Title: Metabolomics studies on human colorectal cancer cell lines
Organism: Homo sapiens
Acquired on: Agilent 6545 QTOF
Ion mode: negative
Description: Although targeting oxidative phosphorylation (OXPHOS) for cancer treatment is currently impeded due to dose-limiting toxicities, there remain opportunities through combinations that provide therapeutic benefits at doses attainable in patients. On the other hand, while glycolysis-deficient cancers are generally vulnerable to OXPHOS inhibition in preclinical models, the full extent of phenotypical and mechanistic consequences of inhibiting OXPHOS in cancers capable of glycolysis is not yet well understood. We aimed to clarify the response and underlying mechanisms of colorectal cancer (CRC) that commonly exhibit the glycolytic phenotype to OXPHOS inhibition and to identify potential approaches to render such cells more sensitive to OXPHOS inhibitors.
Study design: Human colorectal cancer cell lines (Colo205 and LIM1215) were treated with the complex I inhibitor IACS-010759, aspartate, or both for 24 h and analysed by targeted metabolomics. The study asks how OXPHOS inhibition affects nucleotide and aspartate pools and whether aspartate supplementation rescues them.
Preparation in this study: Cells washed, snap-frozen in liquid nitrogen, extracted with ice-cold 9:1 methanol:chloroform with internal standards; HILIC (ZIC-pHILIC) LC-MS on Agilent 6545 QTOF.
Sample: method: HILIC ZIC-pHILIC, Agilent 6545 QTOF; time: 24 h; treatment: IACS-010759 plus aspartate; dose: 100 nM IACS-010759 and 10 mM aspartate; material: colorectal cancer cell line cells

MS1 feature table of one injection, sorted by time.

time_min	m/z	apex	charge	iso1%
12.90	324.010	2.0e3	-	-
12.91	172.086	6.8e3	-	-
12.91	149.047	6.0e3	-	-
12.91	293.114	4.0e3	-	-
12.91	149.061	4.0e3	-	-
12.91	233.039	2.6e3	-	-
12.92	233.020	4.9e3	-	-
12.92	435.105	3.4e3	-	-
12.92	326.030	2.4e3	-	-
12.92	293.135	2.3e3	-	-
12.93	374.115	3.4e3	-	-
12.95	128.080	2.3e3	-	-
12.96	322.029	5.4e3	-	-
12.96	373.082	2.3e3	-	-
12.97	247.452	2.4e3	-	-
12.97	436.086	2.1e3	-	-
12.98	204.086	8.6e3	-	-
12.98	225.064	5.7e3	-	-
12.98	204.103	4.7e3	-	-
12.99	155.045	2.2e3	-	-
13.02	245.920	2.2e3	-	-
13.04	139.015	2.0e3	-	-
13.05	429.153	2.5e3	1	33
13.05	265.057	2.1e3	-	-
13.08	435.105	3.6e3	-	-
13.08	377.047	3.6e3	1	28
13.09	225.083	3.5e3	-	-
13.09	187.097	3.2e3	-	-
13.09	104.011	2.6e3	-	-
13.09	416.111	2.4e3	-	-
13.10	252.034	2.5e3	-	-
13.11	113.036	3.8e3	-	-
13.14	120.053	4.3e3	-	-
13.14	418.098	3.0e3	-	-
13.14	173.072	2.0e3	-	-
13.16	313.951	2.7e3	-	-
13.17	784.147	3.9e3	1	40
13.17	444.996	3.0e3	-	-
13.17	152.029	2.9e3	-	-
13.17	108.020	2.5e3	-	-
